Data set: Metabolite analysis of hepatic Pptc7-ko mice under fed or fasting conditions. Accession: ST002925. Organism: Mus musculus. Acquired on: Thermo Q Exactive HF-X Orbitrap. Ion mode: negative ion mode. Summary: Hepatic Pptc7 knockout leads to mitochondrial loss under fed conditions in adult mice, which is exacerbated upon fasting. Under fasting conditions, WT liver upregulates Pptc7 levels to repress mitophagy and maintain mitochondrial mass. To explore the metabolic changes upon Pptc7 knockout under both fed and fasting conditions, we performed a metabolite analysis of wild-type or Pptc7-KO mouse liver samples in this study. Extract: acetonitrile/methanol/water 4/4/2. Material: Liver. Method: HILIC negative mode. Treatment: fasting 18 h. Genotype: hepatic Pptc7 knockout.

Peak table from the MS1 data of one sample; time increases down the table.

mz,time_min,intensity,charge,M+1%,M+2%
392.565,10.64,1.4e6,-,-,-
399.026,10.64,1.0e6,-,-,-
348.087,10.64,8.6e5,-,-,-
207.937,10.64,8.2e5,-,-,-
192.911,10.64,7.9e5,-,-,-
165.040,10.64,7.6e5,-,-,-
272.883,10.64,7.6e5,-,-,-
305.045,10.64,7.5e5,-,-,-
111.008,10.64,7.4e5,-,-,-
226.119,10.64,6.4e5,-,-,-
337.023,10.64,5.9e5,-,-,-
636.042,10.64,5.5e5,-,-,-
196.903,10.64,5.3e5,-,-,-
207.014,10.65,5.0e6,1,8,-
628.056,10.65,4.9e6,1,20,-
251.003,10.65,4.4e6,-,-,-
116.034,10.65,4.0e6,-,-,-
85.028,10.65,3.7e6,-,-,-
273.038,10.65,3.0e6,-,-,-
75.008,10.65,1.8e6,-,-,-
166.017,10.65,1.1e6,-,-,-
246.955,10.65,1.1e6,-,-,-
250.007,10.65,1.0e6,-,-,-
175.060,10.65,6.7e5,-,-,-
152.001,10.65,6.2e5,-,-,-
209.030,10.65,6.0e5,-,-,-
605.108,10.65,5.7e5,-,-,-
389.516,10.66,4.5e6,-,-,-
71.013,10.66,1.3e6,-,-,-
350.527,10.66,1.2e6,2,39,-
101.060,10.66,1.1e6,-,-,-
390.017,10.66,1.0e6,-,-,-
91.029,10.66,9.8e5,-,-,-
292.891,10.66,9.7e5,-,-,-
425.568,10.66,7.9e5,-,-,-
111.019,10.66,7.7e5,-,-,-
563.068,10.66,7.4e5,-,-,-
762.030,10.66,6.1e5,-,-,-
138.970,10.67,3.6e6,-,-,-
406.001,10.67,3.3e6,1,18,-
177.040,10.67,2.0e6,-,-,-
378.086,10.67,8.9e5,-,-,-
172.024,10.67,8.6e5,-,-,-
154.014,10.67,8.0e5,-,-,-
234.921,10.67,7.9e5,-,-,-
136.990,10.68,2.6e6,-,-,-
190.035,10.68,1.7e6,-,-,-
245.077,10.68,1.0e6,-,-,-
163.024,10.68,9.4e5,-,-,-
443.125,10.68,7.0e5,-,-,-
306.176,10.68,3.4e6,1,12,-
262.093,10.68,3.3e6,1,14,-
366.043,10.68,2.1e6,-,-,-
357.104,10.68,1.9e6,-,-,-
146.045,10.68,1.6e6,-,-,-
289.105,10.68,1.0e6,-,-,-
286.093,10.68,9.0e5,-,-,-
468.129,10.68,8.7e5,-,-,-
307.387,10.68,8.5e5,-,-,-
410.050,10.68,8.4e5,-,-,-
273.966,10.68,7.2e5,-,-,-
651.110,10.68,5.2e5,-,-,-
74.024,10.69,2.4e6,-,-,-
143.045,10.69,1.8e6,-,-,-
330.054,10.69,6.2e5,-,-,-
349.089,10.69,6.0e5,-,-,-
98.024,10.69,5.9e5,-,-,-
254.078,10.70,3.6e6,1,15,-
635.142,10.70,2.9e6,1,25,9
210.088,10.70,2.1e6,-,-,-
160.007,10.70,1.7e6,-,-,-
237.036,10.70,1.6e6,-,-,-
306.431,10.70,1.2e6,-,-,-
305.795,10.70,1.1e6,-,-,-
306.353,10.70,7.6e5,-,-,-
431.090,10.70,5.6e5,-,-,-
138.970,10.71,2.4e6,-,-,-
228.099,10.71,2.3e6,-,-,-
177.033,10.71,1.1e6,-,-,-
200.056,10.71,1.1e6,-,-,-
260.088,10.71,1.0e6,-,-,-
281.063,10.71,9.0e5,-,-,-
241.049,10.71,7.9e5,-,-,-
109.040,10.71,5.6e5,-,-,-
87.044,10.72,4.6e6,-,-,-
146.058,10.72,2.5e6,-,-,-
344.032,10.72,1.2e6,-,-,-
156.066,10.72,1.1e6,-,-,-
307.397,10.72,9.7e5,-,-,-
304.764,10.72,9.3e5,-,-,-
163.049,10.72,8.2e5,-,-,-
307.673,10.72,8.2e5,-,-,-
291.131,10.72,8.1e5,-,-,-
84.044,10.72,6.1e5,-,-,-
404.044,10.72,5.4e5,-,-,-
197.056,10.72,5.2e5,-,-,-
412.534,10.73,4.2e6,2,32,-
227.064,10.73,2.4e6,-,-,-
101.071,10.73,1.7e6,-,-,-
788.090,10.73,1.1e6,-,-,-
